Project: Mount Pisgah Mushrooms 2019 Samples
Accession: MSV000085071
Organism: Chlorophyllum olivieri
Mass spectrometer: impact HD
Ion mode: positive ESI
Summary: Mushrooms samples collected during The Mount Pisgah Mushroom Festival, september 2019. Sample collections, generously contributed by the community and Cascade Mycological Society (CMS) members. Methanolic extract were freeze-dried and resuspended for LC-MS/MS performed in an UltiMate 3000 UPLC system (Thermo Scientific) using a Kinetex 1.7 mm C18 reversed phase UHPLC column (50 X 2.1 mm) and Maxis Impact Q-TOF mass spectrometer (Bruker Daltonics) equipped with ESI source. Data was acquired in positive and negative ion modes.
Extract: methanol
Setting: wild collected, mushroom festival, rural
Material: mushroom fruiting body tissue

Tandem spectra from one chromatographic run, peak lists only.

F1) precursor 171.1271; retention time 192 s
(72.0107 100)
(83.0533 19)
(86.0286 5)
(89.0401 19)
(171.1283 27)

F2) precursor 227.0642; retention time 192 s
(110.0431 4)
(140.0245 14)
(167.0381 100)
(168.0412 8)
(185.0500 51)
(186.0529 5)

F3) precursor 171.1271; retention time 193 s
(72.0110 100)
(73.0143 5)
(79.0200 4)
(83.0158 5)
(83.0537 17)
(86.0281 17)
(89.0393 28)
(109.0696 3)
(171.1274 15)

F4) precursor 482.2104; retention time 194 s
(110.0427 24)
(137.0341 35)
(156.0529 18)
(160.0514 11)
(221.1379 11)
(249.1330 100)
(250.1364 19)
(267.1446 21)
(292.1784 12)
(294.1568 18)
(323.1742 51)
(324.1771 13)
(372.1234 14)
(403.1423 18)
(436.2744 59)
(437.2770 26)
(438.2915 20)
(480.2999 13)

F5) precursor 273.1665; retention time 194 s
(105.0397 14)
(109.0333 8)
(119.0592 9)
(127.0234 8)
(133.0760 9)
(139.0261 8)
(144.0201 34)
(146.0366 10)
(159.0932 8)
(161.1092 100)
(162.1108 8)
(168.1164 14)
(174.0567 8)
(187.0672 25)
(237.1424 16)
(239.0587 8)
(243.0949 14)
(261.1088 26)

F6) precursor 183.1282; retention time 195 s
(68.9985 9)
(72.0470 100)
(81.0336 6)
(91.0234 11)
(93.0381 13)
(95.0549 7)
(97.9380 9)
(115.0246 6)
(120.0570 6)
(136.0155 36)
(139.0486 7)
(156.0595 6)
(167.0342 16)
(168.0509 6)

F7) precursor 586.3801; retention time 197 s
(86.0645 43)
(120.0541 6)
(132.0766 7)
(159.0682 7)
(185.1449 75)
(186.1495 8)
(197.1095 13)
(213.1416 99)
(214.1442 12)
(215.1215 31)
(217.1009 6)
(243.1179 100)
(244.1200 15)
(261.1293 17)
(326.2345 13)
(356.2099 6)
(374.2195 14)
(455.2798 8)

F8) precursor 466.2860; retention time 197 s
(83.0540 8)
(110.0437 33)
(120.0542 11)
(156.0536 35)
(157.0621 17)
(178.0643 15)
(223.0762 13)
(263.1113 10)
(265.0691 13)
(265.1259 9)
(363.2522 10)
(403.2601 13)
(418.2647 26)
(419.1252 12)
(420.2783 38)
(421.2817 9)
(464.2706 56)
(466.2843 100)

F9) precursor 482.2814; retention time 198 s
(110.0426 17)
(120.0533 12)
(134.0339 18)
(152.0329 43)
(156.0535 16)
(170.0691 8)
(281.1217 7)
(353.1188 14)
(371.1302 100)
(372.1348 34)
(373.1359 8)
(436.2740 38)
(437.2755 11)
(462.1757 23)
(463.1780 8)
(480.1870 100)
(480.3014 27)
(482.2813 74)

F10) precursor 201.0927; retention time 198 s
(67.0190 14)
(71.0146 11)
(79.0215 8)
(81.0371 10)
(91.0239 41)
(93.0389 25)
(95.0559 100)
(96.0580 12)
(98.0654 5)
(105.0155 9)
(109.0723 35)
(111.0517 7)
(119.0583 14)
(137.0708 16)
(143.0628 6)
(158.0943 6)
(184.0913 28)
(185.0970 12)

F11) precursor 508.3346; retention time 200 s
(95.0299 5)
(113.0430 12)
(139.0868 5)
(157.0622 4)
(249.1805 7)
(251.1242 4)
(405.2679 100)
(406.2706 25)
(407.2746 4)
(464.3433 90)
(465.3466 28)
(466.3508 5)

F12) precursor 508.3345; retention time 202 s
(70.0313 5)
(86.0645 9)
(95.0299 10)
(110.0438 4)
(113.0430 12)
(130.0372 5)
(178.0666 11)
(191.0608 4)
(225.1447 4)
(249.1830 5)
(405.2668 100)
(406.2723 28)
(407.2826 7)
(464.3431 78)
(465.3455 29)
(466.3533 10)
(505.2077 4)
(506.1993 5)

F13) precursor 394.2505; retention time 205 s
(87.0125 4)
(120.0534 3)
(136.0503 3)
(138.1025 10)
(206.1351 5)
(224.1467 19)
(244.1908 3)
(272.1869 31)
(273.1892 7)
(290.1985 100)
(291.2022 21)
(292.2106 4)
(308.2094 6)
(310.2257 7)
(394.2508 36)

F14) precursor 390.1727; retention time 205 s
(120.0532 3)
(272.1870 15)
(290.1981 51)
(308.2102 3)
(333.0975 5)
(334.1071 4)
(346.1093 8)
(347.1165 29)
(348.1206 9)
(388.1624 2)
(390.1732 100)

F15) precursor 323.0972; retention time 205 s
(120.0527 34)
(188.0841 29)
(206.0759 34)
(223.0686 30)
(232.0498 30)
(239.0742 28)
(265.0799 29)
(265.1290 37)
(270.0701 90)
(273.0683 28)
(279.0722 100)
(300.0924 78)
(305.2121 52)
(306.1953 88)
(321.1169 43)
(321.1564 89)
(321.2062 42)
(323.0974 53)

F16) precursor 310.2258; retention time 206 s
(120.0550 12)
(138.1030 12)
(161.0760 4)
(162.1028 4)
(163.1134 6)
(176.1206 5)
(178.0994 4)
(195.0746 10)
(196.1128 11)
(244.1913 6)
(261.0971 13)
(272.1867 53)
(273.1889 8)
(290.1981 100)
(291.2004 15)
(292.2115 11)
(308.2071 4)
(310.2244 20)

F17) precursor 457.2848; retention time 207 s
(84.0127 13)
(130.0238 62)
(139.0878 44)
(147.0526 15)
(157.0616 18)
(163.0899 12)
(178.0654 12)
(196.1133 100)
(197.1131 13)
(238.0859 14)
(242.1223 61)
(259.1495 26)
(260.1355 15)
(293.1987 32)
(332.1270 12)
(455.2129 11)
(455.2415 12)
(457.2867 41)

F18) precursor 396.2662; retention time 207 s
(138.1029 27)
(139.0864 19)
(156.1151 95)
(157.0640 18)
(178.0644 18)
(200.1454 25)
(202.1238 70)
(212.0746 36)
(224.1465 41)
(272.1878 19)
(282.1111 25)
(290.1980 48)
(294.2298 22)
(348.1210 37)
(376.2438 18)
(394.1668 77)
(394.2515 57)
(396.2686 100)

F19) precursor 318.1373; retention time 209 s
(87.0131 13)
(107.0578 10)
(135.0896 8)
(156.0581 7)
(167.0501 7)
(170.0735 15)
(226.0690 8)
(232.0950 100)
(233.1000 19)
(263.0648 28)
(275.1017 19)
(276.0782 19)
(279.0880 13)
(295.0979 10)
(301.0851 11)
(302.0927 19)
(305.0851 8)
(318.1371 49)

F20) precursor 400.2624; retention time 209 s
(83.0532 6)
(111.0537 9)
(139.0857 32)
(149.0732 7)
(154.1379 7)
(156.1148 100)
(157.1176 14)
(163.0882 7)
(184.1119 13)
(201.1393 7)
(202.1253 31)
(209.0993 8)
(228.1429 11)
(293.1975 16)
(343.1159 6)
(397.2703 17)
(398.1992 21)
(398.2791 33)

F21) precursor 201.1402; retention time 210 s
(65.0053 4)
(79.0206 7)
(81.0374 9)
(97.0310 6)
(97.0692 12)
(105.0402 9)
(114.0996 100)
(115.1012 8)
(132.0535 5)
(140.0803 24)
(141.0860 4)
(142.0395 10)
(144.0193 13)
(145.0738 4)
(157.1109 17)
(158.0945 12)
(183.1280 22)
(201.1405 29)

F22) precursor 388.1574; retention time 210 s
(178.0653 7)
(243.1079 24)
(258.1463 6)
(300.1841 5)
(324.1853 22)
(326.2013 7)
(328.1800 100)
(329.1830 23)
(330.1841 5)
(344.0959 5)
(352.1803 15)
(353.1841 6)
(357.1089 5)
(358.1084 5)
(370.1911 27)
(371.1952 7)
(386.1066 20)
(388.1582 65)

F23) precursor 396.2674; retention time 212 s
(80.0172 4)
(109.0236 4)
(137.0209 8)
(148.0518 11)
(166.0632 4)
(178.1002 6)
(196.1134 11)
(197.0642 19)
(215.0762 5)
(246.1321 9)
(264.1447 8)
(282.1557 37)
(283.1581 8)
(292.2116 4)
(300.1474 8)
(310.2259 11)
(311.2305 4)
(396.2662 100)

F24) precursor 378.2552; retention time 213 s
(87.0125 8)
(159.0944 11)
(182.1329 7)
(233.1353 6)
(246.2078 6)
(261.0724 7)
(267.0620 15)
(274.2025 34)
(275.2077 8)
(292.2137 100)
(293.2176 18)
(320.1304 5)
(362.1426 16)
(362.2606 8)
(363.1484 5)
(376.1818 7)
(376.2430 12)
(378.2556 91)

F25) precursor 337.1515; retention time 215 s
(103.0259 4)
(116.0413 4)
(120.0180 4)
(120.0536 24)
(123.0908 4)
(155.0075 100)
(185.0769 5)
(193.1029 6)
(204.0918 5)
(238.0824 4)
(247.0985 4)
(257.1323 5)
(276.0804 5)
(277.1621 4)
(306.1142 4)
(319.1382 25)
(335.1433 4)
(335.1728 4)

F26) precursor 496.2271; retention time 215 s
(86.0643 18)
(113.0418 21)
(120.0537 18)
(137.0336 47)
(178.0646 18)
(203.1265 16)
(249.1321 100)
(250.1347 32)
(267.1441 55)
(323.1728 61)
(333.1030 16)
(345.1007 15)
(390.2747 25)
(391.2848 23)
(403.1472 23)
(450.3626 22)
(493.2012 16)
(494.2083 19)

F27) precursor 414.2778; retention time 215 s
(104.0408 16)
(130.0385 18)
(178.0647 16)
(180.1559 16)
(237.0502 25)
(258.1203 17)
(274.1503 31)
(293.1975 28)
(315.1006 47)
(343.1209 20)
(354.1153 40)
(380.2737 21)
(396.1277 100)
(396.2686 17)
(397.1339 24)
(412.2435 48)
(412.2965 49)
(414.2776 45)

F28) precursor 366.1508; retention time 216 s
(91.0233 3)
(117.0305 1)
(130.0385 7)
(132.0184 2)
(133.0258 2)
(221.0926 1)
(222.0745 2)
(233.0670 1)
(247.0704 1)
(248.0793 3)
(249.0862 17)
(250.0899 4)
(275.0914 18)
(276.0951 3)
(277.0969 1)
(288.1000 4)
(364.1727 1)
(366.1513 100)

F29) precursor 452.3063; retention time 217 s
(107.0557 6)
(110.0423 57)
(137.0338 37)
(156.0537 49)
(176.0496 7)
(178.0647 10)
(203.1240 9)
(249.1322 43)
(250.1331 8)
(323.1710 8)
(332.0941 12)
(354.1128 21)
(355.1183 7)
(406.2975 39)
(407.3054 9)
(408.3095 7)
(437.1535 7)
(452.3055 100)

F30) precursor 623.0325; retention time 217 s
(287.9339 4)
(290.9131 4)
(331.9435 8)
(351.9505 8)
(393.9617 18)
(413.9690 12)
(415.9661 13)
(455.9826 16)
(475.9890 19)
(477.9860 32)
(540.0033 92)
(541.0075 8)
(558.0159 30)
(623.0316 100)
